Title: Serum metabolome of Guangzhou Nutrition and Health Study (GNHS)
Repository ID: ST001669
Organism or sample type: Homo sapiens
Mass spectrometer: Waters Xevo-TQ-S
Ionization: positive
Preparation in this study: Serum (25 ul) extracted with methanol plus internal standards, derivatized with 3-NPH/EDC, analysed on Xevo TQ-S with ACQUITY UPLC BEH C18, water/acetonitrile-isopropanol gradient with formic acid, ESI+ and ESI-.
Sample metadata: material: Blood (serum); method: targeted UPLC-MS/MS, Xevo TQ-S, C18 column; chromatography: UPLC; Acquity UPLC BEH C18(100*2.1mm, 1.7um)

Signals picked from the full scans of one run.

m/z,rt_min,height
538.080,9.13,6.6e4
401.100,9.16,1.3e4
451.300,9.19,2.0e4
387.100,9.22,6.8e3
451.300,9.32,1.1e7
401.100,9.35,6.1e5
538.080,9.35,5.4e3
387.100,9.37,2.0e5
401.100,9.49,1.6e4
435.100,9.52,1.2e4
507.200,9.63,7.9e3
538.080,9.64,6.1e3
413.100,9.64,6.0e3
507.200,9.69,1.2e4
401.100,9.81,2.8e4
583.200,9.84,1.8e3
387.100,9.85,8.6e3
479.300,9.86,8.3e3
401.100,9.92,5.5e6
479.300,9.93,2.3e4
538.080,9.97,5.7e3
538.200,9.97,5.0e3
401.100,10.02,6.7e7
413.100,10.02,6.2e2
507.200,10.02,3.1e3
435.100,10.03,2.7e5
451.300,10.03,1.1e4
387.100,10.03,1.0e4
559.200,10.03,4.1e3
413.100,10.09,3.3e3
479.300,10.10,3.7e4
538.080,10.15,8.5e3
479.300,10.21,6.9e4
387.100,10.21,2.1e4
435.100,10.26,6.7e3
451.300,10.31,1.2e4
538.080,10.33,2.7e4
479.300,10.40,3.7e6
263.100,10.41,1.2e4
401.100,10.44,2.1e5
